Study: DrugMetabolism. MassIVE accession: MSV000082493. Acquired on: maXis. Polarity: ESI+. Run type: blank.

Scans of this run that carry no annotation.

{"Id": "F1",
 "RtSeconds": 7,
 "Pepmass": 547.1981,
 "msms": [[233.0775,11],[233.1078,4],[283.0248,6],[337.1056,100],[338.1097,16],[452.9127,4]]}

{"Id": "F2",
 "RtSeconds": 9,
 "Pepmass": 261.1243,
 "msms": [[118.9178,34],[154.9254,54],[190.9481,100],[192.1016,37],[207.1428,31],[209.1583,29],[225.0175,36]]}

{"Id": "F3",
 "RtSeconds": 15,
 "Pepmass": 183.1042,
 "msms": [[107.9479,7],[108.9557,6],[113.9606,21],[114.9323,7],[130.9638,7],[141.0806,7],[141.9563,65],[158.9790,8],[159.9679,100],[177.9677,20]]}

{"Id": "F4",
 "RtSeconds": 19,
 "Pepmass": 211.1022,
 "msms": [[77.0341,6],[105.0322,24],[106.0351,17],[148.9869,5],[149.0582,100],[149.0800,16],[150.0601,6],[151.0894,6],[167.9473,9],[186.9661,7]]}

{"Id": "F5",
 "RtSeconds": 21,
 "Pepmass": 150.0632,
 "msms": [[77.0363,24],[105.0306,37],[122.0117,11],[131.9245,18],[139.9760,18],[150.0612,100]]}

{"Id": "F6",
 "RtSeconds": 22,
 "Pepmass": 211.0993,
 "msms": [[105.0291,25],[135.1026,5],[149.0587,100],[150.0620,10],[151.0324,5],[170.9096,5],[181.9724,7]]}

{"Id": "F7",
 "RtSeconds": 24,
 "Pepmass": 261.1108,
 "msms": [[148.9912,6],[184.9541,7],[200.9456,7],[214.9291,5],[254.9574,8],[261.1072,100]]}

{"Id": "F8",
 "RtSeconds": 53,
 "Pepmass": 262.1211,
 "msms": [[161.0280,71],[172.9781,50],[203.0881,57],[209.9513,100],[215.9664,62],[221.0074,50],[223.0551,52],[239.0590,64],[260.1576,81],[262.1181,98]]}

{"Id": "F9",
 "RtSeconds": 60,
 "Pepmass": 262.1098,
 "msms": [[98.1059,28],[131.0071,34],[150.0608,26],[163.1429,25],[238.9431,21],[238.9992,24],[243.8533,32],[250.9752,29],[259.1483,21],[262.1106,100]]}

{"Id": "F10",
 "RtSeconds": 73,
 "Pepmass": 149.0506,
 "msms": [[84.9611,17],[105.0291,100],[130.0269,19]]}

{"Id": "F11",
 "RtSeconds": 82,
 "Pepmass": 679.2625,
 "msms": [[337.1070,68],[338.1053,15],[365.1390,100],[366.1369,27],[367.1383,9],[411.3898,8],[481.8955,8],[483.4131,9],[484.1249,8],[606.1038,9]]}

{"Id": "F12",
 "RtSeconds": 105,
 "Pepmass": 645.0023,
 "msms": [[115.0305,84],[149.0548,94],[167.9967,100],[295.9649,94],[327.8979,66],[337.1032,66],[386.0400,72],[405.0199,69],[491.0188,100],[570.7265,81]]}

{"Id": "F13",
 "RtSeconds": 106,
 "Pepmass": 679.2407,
 "msms": [[337.1060,43],[338.1105,7],[365.1369,100],[366.1391,23],[415.0273,8],[416.9373,5],[456.9548,5],[524.2650,5],[564.7825,5]]}

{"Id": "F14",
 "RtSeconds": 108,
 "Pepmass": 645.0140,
 "msms": [[334.1067,57],[337.0540,32],[363.9659,32],[365.1306,36],[406.9628,35],[490.8258,40],[538.4485,40],[583.4767,44],[634.6730,50],[645.0216,100]]}

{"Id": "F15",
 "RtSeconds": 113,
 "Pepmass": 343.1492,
 "msms": [[105.0290,11],[107.0860,7],[163.0743,100],[164.0703,10],[164.0886,11],[231.0633,6],[302.9476,6],[312.0002,8],[316.2163,6],[341.2708,14]]}

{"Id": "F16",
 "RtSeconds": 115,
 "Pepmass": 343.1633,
 "msms": [[105.0303,21],[149.0553,7],[163.0725,100],[164.0761,24],[246.9809,5],[270.9739,5],[286.9513,5],[302.9077,5],[318.0823,7],[341.2688,6]]}

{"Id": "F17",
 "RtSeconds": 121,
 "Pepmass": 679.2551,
 "msms": [[337.1062,82],[338.1172,13],[358.9503,13],[365.1388,100],[366.1407,34],[367.1379,10],[459.9135,8],[494.9621,8],[530.5745,10],[608.2439,10]]}

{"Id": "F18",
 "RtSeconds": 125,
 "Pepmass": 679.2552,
 "msms": [[337.1033,100],[338.1097,26],[365.1355,99],[366.1382,32],[367.1531,13],[492.5850,11],[523.8542,10],[563.8454,9],[581.5054,9],[622.0273,16]]}

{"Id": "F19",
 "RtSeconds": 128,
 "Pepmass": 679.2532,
 "msms": [[164.0825,12],[337.1055,69],[338.1093,30],[365.1364,100],[366.1448,50],[367.1443,15],[516.2908,10],[525.0748,15],[573.9694,13],[624.9803,10]]}

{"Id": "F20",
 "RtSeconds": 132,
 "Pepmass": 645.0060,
 "msms": [[398.9380,100],[399.0914,70],[417.1127,58],[438.4787,74],[463.0129,84],[466.8528,72],[498.3738,60],[533.9361,84],[558.0208,86],[622.0154,74]]}

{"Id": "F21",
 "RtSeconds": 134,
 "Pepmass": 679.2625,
 "msms": [[326.9211,8],[337.1015,81],[338.1062,14],[349.3715,8],[365.0663,9],[365.1378,100],[366.1366,17],[395.8438,8],[480.8850,8],[552.8306,8]]}

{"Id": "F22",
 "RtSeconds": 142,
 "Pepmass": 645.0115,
 "msms": [[230.0698,42],[255.9222,39],[337.1061,100],[448.9698,45],[497.8791,42],[507.1242,39],[540.9901,71],[621.9501,39],[631.7397,38],[645.0128,68]]}

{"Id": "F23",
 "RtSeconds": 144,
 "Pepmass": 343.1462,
 "msms": [[86.0544,6],[105.0284,15],[162.9857,5],[163.0739,100],[164.0780,13],[179.0694,6],[194.0055,6],[246.9421,5],[283.0280,7],[284.0347,5]]}

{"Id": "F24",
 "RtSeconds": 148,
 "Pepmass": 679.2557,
 "msms": [[337.1123,45],[338.1026,10],[365.1381,100],[366.1416,32],[394.9955,7],[400.4577,7],[438.0585,6],[443.9874,7],[525.0280,6],[600.0023,9]]}

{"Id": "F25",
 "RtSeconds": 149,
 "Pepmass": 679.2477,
 "msms": [[280.8814,9],[337.1106,47],[338.1255,8],[355.4015,7],[365.1354,100],[366.1389,16],[427.0349,7],[485.0047,7],[496.9086,6],[618.1017,6]]}

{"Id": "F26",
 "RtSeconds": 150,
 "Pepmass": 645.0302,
 "msms": [[284.8829,76],[335.0998,82],[337.0977,68],[375.0356,79],[389.0900,71],[406.6772,100],[427.9767,68],[448.9599,66],[531.5521,74],[602.0217,66]]}

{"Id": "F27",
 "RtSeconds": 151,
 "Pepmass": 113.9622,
 "msms": [[90.9443,41],[91.0514,8],[100.9398,11],[102.9317,5],[113.9599,100]]}

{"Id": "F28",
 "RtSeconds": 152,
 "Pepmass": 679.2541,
 "msms": [[258.8533,4],[301.0963,5],[337.1063,40],[338.1099,5],[339.1071,5],[365.1367,100],[366.1379,19],[367.1424,4],[588.7881,4],[620.4662,4]]}

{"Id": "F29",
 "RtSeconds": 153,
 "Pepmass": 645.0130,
 "msms": [[196.9377,95],[198.9748,84],[211.0309,71],[301.0580,74],[442.4585,95],[483.5864,87],[495.4909,100],[528.5534,71],[563.3870,100],[643.2039,79]]}

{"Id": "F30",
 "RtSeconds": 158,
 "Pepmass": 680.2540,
 "msms": [[331.0872,8],[337.1058,76],[338.1090,14],[365.1405,100],[366.1349,27],[367.1464,10],[483.1422,7],[494.8545,11],[608.1360,8],[623.0323,7]]}

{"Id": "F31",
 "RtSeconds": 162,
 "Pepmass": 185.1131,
 "msms": [[84.9549,8],[114.9604,11],[130.9554,8],[135.9430,10],[139.0075,8],[148.0548,7],[151.9954,11],[159.9669,8],[163.1151,19],[185.1129,100]]}

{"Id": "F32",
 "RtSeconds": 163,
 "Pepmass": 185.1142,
 "msms": [[113.9621,8],[124.9680,5],[133.9710,5],[145.9289,7],[146.9565,7],[155.0261,6],[161.9698,8],[162.9970,8],[163.1107,14],[185.1137,100]]}

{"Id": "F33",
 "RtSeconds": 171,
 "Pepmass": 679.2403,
 "msms": [[153.0930,6],[331.2338,7],[337.1053,75],[338.1021,9],[365.1372,100],[366.1358,20],[389.0910,7],[417.0680,6],[547.7776,9],[568.0164,7]]}

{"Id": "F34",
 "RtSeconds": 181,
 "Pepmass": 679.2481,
 "msms": [[323.0176,5],[337.1043,48],[338.1050,19],[342.9274,4],[365.1352,100],[365.1848,4],[366.1405,20],[367.1425,7],[509.2830,4]]}

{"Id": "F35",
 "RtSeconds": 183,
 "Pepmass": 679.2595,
 "msms": [[337.1014,50],[338.1218,9],[358.0221,6],[365.1368,100],[366.1342,24],[436.1227,6],[452.5156,5],[490.7629,5],[545.9882,5],[631.8845,6]]}

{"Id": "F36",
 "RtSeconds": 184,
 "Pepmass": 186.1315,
 "msms": [[75.0221,17],[117.0687,13],[128.9474,21],[133.0513,17],[143.9584,10],[163.0011,17],[163.1139,100],[179.9949,11],[181.1247,41],[181.9498,41]]}

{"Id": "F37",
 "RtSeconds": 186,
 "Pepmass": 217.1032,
 "msms": [[105.0293,19],[131.9958,12],[170.9835,8],[179.0579,13],[191.0213,7],[197.0084,16],[204.0509,12],[212.9294,10],[215.0228,24],[217.1032,100]]}

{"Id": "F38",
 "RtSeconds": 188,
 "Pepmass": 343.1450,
 "msms": [[135.0027,8],[149.0599,13],[163.0734,100],[164.0775,18],[182.9705,6],[242.9015,6],[247.1049,8],[326.6997,7],[327.0139,9],[341.2602,10]]}

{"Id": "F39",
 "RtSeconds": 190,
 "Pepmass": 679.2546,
 "msms": [[337.1040,48],[338.1034,8],[365.1351,100],[366.1389,22],[368.9719,4],[439.9422,5],[449.9167,5],[488.5468,4],[556.9979,4],[568.4872,5]]}

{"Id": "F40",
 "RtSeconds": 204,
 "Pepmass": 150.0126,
 "msms": [[105.0301,100],[105.0433,63],[106.0330,83],[131.9226,68],[150.0156,98]]}

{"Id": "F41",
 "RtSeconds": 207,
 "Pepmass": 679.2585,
 "msms": [[141.9938,5],[299.0122,6],[337.1056,48],[338.1125,11],[365.1364,100],[366.0968,5],[366.1378,26],[367.1422,6],[489.0121,6],[508.9890,5]]}

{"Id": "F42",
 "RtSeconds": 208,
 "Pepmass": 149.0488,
 "msms": [[105.0275,100],[106.0396,24],[146.3085,18]]}

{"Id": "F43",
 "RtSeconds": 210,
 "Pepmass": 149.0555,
 "msms": [[105.0297,18],[106.0279,4],[127.0262,3],[149.0580,100]]}

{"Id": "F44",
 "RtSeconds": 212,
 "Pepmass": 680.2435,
 "msms": [[252.9448,5],[337.1049,40],[338.1099,8],[365.1380,100],[366.1373,43],[367.1348,7],[473.5155,5],[559.9333,6],[606.9250,6],[623.0280,8]]}

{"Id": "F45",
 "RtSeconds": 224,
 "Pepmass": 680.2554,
 "msms": [[337.1058,51],[337.2050,6],[338.0946,10],[365.1366,100],[366.1341,26],[367.1408,7],[400.0884,6],[513.9930,6],[571.6929,6],[644.0525,6]]}

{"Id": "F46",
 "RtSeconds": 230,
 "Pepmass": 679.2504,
 "msms": [[115.9567,5],[337.1041,47],[338.0882,6],[345.0874,5],[365.1341,100],[366.1334,18],[415.4108,6],[456.9376,5],[493.0503,5],[663.0707,5]]}

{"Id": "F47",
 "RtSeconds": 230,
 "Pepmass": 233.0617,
 "msms": [[105.0294,100],[117.0560,42],[163.0655,40],[179.0002,43],[187.9984,48],[190.7704,58],[209.0594,62],[211.0895,47],[211.9252,45],[229.1095,43]]}

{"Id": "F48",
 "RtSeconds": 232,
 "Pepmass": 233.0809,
 "msms": [[100.9918,4],[178.9985,4],[192.1124,3],[201.0577,4],[209.0650,15],[211.9597,3],[218.0665,3],[220.9866,4],[223.1022,3],[233.0792,100]]}

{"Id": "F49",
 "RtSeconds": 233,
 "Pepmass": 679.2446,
 "msms": [[333.0918,4],[337.1053,53],[338.1120,12],[339.1136,6],[365.1361,100],[366.1382,20],[387.7353,5],[510.0522,6],[554.8895,4]]}

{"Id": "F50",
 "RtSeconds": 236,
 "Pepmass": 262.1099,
 "msms": [[184.1229,32],[193.1325,39],[231.9482,25],[235.0571,22],[245.1528,32],[262.1084,100]]}

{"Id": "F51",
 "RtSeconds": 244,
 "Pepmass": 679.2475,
 "msms": [[165.0138,5],[215.0300,5],[337.1023,55],[338.1161,13],[339.1175,7],[365.1382,100],[366.1409,15],[367.1353,9],[551.8160,8],[624.0132,5]]}

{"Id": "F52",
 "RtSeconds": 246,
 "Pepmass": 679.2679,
 "msms": [[271.1738,7],[337.0350,6],[337.1071,55],[338.1053,8],[365.1359,100],[366.1403,31],[367.1454,11],[426.2396,5],[458.9529,5],[606.0590,6]]}

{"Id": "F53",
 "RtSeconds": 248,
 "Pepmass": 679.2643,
 "msms": [[337.1077,67],[360.1648,7],[365.1344,100],[365.1841,8],[366.1431,33],[366.1784,6],[367.1399,7],[402.1547,11],[626.0540,6],[632.9120,6]]}

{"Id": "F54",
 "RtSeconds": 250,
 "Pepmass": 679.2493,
 "msms": [[302.7411,8],[337.1074,84],[338.0555,9],[338.1076,13],[339.1084,10],[365.1329,100],[366.1420,42],[367.1132,9],[515.9878,10],[658.0250,11]]}

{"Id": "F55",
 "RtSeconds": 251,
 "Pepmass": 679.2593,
 "msms": [[337.0702,4],[337.1046,34],[338.1035,5],[339.1109,7],[364.1353,7],[365.1370,100],[366.1349,14],[515.1910,5],[677.1969,5]]}

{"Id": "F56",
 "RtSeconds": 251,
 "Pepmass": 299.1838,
 "msms": [[131.0817,3],[165.0107,2],[238.2528,3],[253.1790,5],[275.2634,3],[282.1523,3],[282.2852,2],[283.0309,4],[284.2921,4],[299.1829,100]]}

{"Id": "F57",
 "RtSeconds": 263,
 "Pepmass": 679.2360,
 "msms": [[337.1007,19],[338.1065,10],[365.1363,100],[366.1432,27]]}

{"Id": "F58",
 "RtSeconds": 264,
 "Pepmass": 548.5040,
 "msms": [[163.0819,11],[172.1300,9],[282.2799,10],[294.1601,10],[300.3352,11],[337.1055,100],[338.1042,11],[382.3630,10],[482.7842,10],[548.5013,52]]}

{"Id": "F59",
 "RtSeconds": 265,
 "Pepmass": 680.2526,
 "msms": [[242.2627,6],[253.9722,7],[287.0681,6],[337.1042,66],[338.1096,21],[339.1081,14],[365.1356,100],[366.1397,36],[523.2110,6],[635.0367,9]]}

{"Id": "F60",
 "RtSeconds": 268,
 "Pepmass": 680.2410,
 "msms": [[199.1329,6],[337.1057,49],[338.1087,9],[365.1374,100],[366.1368,12],[418.4906,5],[449.0116,5],[465.5077,5],[615.8323,6],[630.1931,6]]}
